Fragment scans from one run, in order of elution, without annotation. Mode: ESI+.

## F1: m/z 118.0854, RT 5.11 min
peakList = {118.0849: 100, 116.1903: 6}

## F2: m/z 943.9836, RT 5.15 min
peakList = {943.9926: 100, 939.6125: 31, 434.0441: 29, 228.1255: 25, 208.1222: 24, 396.8102: 24, 437.7685: 23, 468.9070: 19, 829.0050: 19, 635.7523: 16, 714.6393: 15, 387.0380: 15, 709.2078: 13, 828.4651: 13, 797.0378: 12, 546.0612: 12, 475.6706: 11, 787.6805: 11, 799.7006: 9, 340.0174: 8, 568.7304: 8, 205.1862: 7}

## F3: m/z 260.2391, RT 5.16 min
peakList = {260.2394: 100, 241.2153: 11, 178.1698: 9, 164.1532: 9, 215.9922: 7}

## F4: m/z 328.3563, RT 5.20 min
peakList = {328.3553: 100, 105.0692: 15, 266.2488: 12, 281.8523: 11, 262.9831: 9, 271.1817: 6}

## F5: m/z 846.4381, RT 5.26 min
peakList = {437.1912: 100, 415.2176: 65, 119.0862: 41, 433.2415: 25, 416.2168: 22, 715.9271: 17, 432.2441: 16, 723.9841: 14, 563.9622: 14, 827.9260: 13, 281.1422: 13, 372.0681: 13, 401.4643: 13, 629.2128: 13, 270.8395: 12, 382.9265: 12, 581.0462: 11, 649.0184: 11, 609.1753: 10, 767.8868: 10, 365.1033: 10, 690.6154: 10}

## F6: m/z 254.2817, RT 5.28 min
peakList = {157.0978: 100, 213.1892: 77, 208.9614: 72, 212.2369: 70, 228.9237: 67}

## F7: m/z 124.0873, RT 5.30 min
peakList = {124.0867: 100, 123.0927: 56, 124.0380: 29}

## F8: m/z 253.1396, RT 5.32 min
peakList = {253.1389: 100, 210.9456: 16, 229.0726: 15, 108.0784: 14, 195.1137: 13, 117.9956: 12, 211.0672: 12, 211.0980: 6, 223.1469: 5}

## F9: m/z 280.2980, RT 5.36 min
peakList = {280.2994: 100, 149.0225: 9, 260.9025: 9}

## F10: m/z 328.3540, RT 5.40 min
peakList = {328.3586: 100, 326.3386: 21, 252.0249: 8, 310.1553: 8, 227.1404: 7, 276.1635: 7, 273.0559: 6, 258.1419: 6, 244.0761: 5, 318.8216: 4, 249.1868: 4}

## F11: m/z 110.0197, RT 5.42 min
peakList = {99.0132: 100, 79.0192: 79, 110.0165: 64}

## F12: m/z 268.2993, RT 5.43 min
peakList = {268.2997: 100, 130.0625: 14, 165.1671: 13, 111.1146: 11, 152.1479: 10, 199.1118: 9, 171.1146: 8}

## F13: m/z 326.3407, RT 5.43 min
peakList = {326.3423: 100, 150.1290: 13, 267.1762: 11, 324.3285: 8, 108.0418: 8, 295.1899: 6, 286.2846: 6, 260.8257: 6, 265.2477: 6, 269.1113: 6, 311.2753: 5, 307.2139: 4, 217.0180: 4}

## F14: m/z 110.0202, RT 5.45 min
peakList = {99.0090: 100, 90.0085: 86, 86.0056: 67, 90.0599: 14}

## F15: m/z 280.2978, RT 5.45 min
peakList = {280.3003: 100, 206.0848: 12, 205.0130: 10, 196.8636: 10, 135.0802: 9, 278.1935: 6, 244.0921: 3}

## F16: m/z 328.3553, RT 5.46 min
peakList = {328.3577: 100, 326.3391: 16, 287.8948: 8, 251.8953: 6, 226.9339: 5, 282.1289: 4, 186.1106: 4, 305.1609: 4, 293.0546: 3, 289.8429: 3}

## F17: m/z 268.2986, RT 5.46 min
peakList = {268.3006: 100, 227.2537: 14, 207.1786: 9}

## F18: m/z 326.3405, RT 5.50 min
peakList = {326.3421: 100, 230.8706: 7, 287.1681: 6, 283.1793: 6, 317.0449: 6, 303.2866: 5, 324.3300: 5, 302.8834: 5}

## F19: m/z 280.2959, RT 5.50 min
peakList = {95.0854: 100, 221.2213: 76, 216.0910: 67, 236.2444: 45}

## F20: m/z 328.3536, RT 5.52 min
peakList = {328.3578: 100, 326.3420: 44, 284.9371: 7, 249.2557: 6}

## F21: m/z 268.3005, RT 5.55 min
peakList = {268.2995: 100, 209.1006: 18, 223.1337: 15, 95.0835: 14, 182.8637: 12, 83.0874: 11, 229.2110: 10, 226.9168: 10, 208.0947: 5, 245.9126: 3}

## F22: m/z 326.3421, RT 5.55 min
peakList = {326.3392: 100, 285.2745: 14, 261.8896: 11, 80.9481: 9, 299.2096: 8, 283.9781: 8, 261.8326: 8, 264.8122: 5}

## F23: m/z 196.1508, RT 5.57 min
peakList = {196.1477: 100, 173.1329: 35, 105.0777: 25, 155.1246: 18, 91.0560: 4}

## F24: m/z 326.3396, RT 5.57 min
peakList = {326.3425: 100, 166.9824: 10, 316.0674: 8, 283.3186: 6, 286.0091: 6, 304.9692: 6, 261.8381: 5, 241.9815: 4, 245.0841: 3, 228.1145: 1}

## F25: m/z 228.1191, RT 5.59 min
peakList = {228.1186: 100, 210.1080: 10}

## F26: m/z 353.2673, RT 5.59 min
peakList = {261.2192: 100, 262.2336: 56, 91.0538: 30, 353.2705: 27, 138.1333: 26, 137.1315: 23, 251.0448: 22, 191.1470: 21, 121.1001: 20, 123.1111: 20, 135.1170: 19, 283.2398: 19, 281.2477: 19, 283.2106: 19, 331.2177: 19, 266.8897: 19, 313.2929: 17, 80.9453: 17, 291.1226: 17, 253.2185: 17, 163.1514: 15, 161.1320: 14}

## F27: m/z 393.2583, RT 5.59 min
peakList = {393.2591: 100, 377.3118: 14, 245.1334: 13, 213.9739: 12, 338.0361: 12, 115.0338: 10, 372.1094: 9, 226.9493: 8, 337.0508: 8, 347.1799: 8, 319.1602: 7, 357.1989: 6, 377.2577: 6, 284.0357: 4}

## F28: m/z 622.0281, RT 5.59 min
peakList = {622.0260: 100, 289.9501: 17, 290.9325: 15, 197.8702: 14, 268.9285: 14, 354.0788: 14, 154.9828: 14, 413.9711: 14, 207.9886: 13, 349.9795: 13, 459.1826: 13, 293.1467: 12, 222.9703: 12, 415.2100: 11, 373.9609: 10, 393.9755: 10, 212.9184: 10, 216.0105: 10, 342.0038: 10, 293.0309: 10, 613.7965: 10, 430.0427: 9}

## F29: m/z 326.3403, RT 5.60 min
peakList = {326.3404: 100, 220.8554: 5, 324.3210: 4, 267.2270: 4, 202.7971: 1}

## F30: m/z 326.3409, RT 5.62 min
peakList = {326.3414: 100, 207.8314: 3, 304.0161: 3, 289.2873: 2, 302.8649: 2}

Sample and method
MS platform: maXis
Study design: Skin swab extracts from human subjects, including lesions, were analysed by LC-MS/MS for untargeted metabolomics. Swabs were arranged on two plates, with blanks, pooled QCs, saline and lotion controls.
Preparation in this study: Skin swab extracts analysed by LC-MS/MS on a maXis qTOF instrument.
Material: Aveeno body product (lotion)
Run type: standard
Dataset: skin swabs
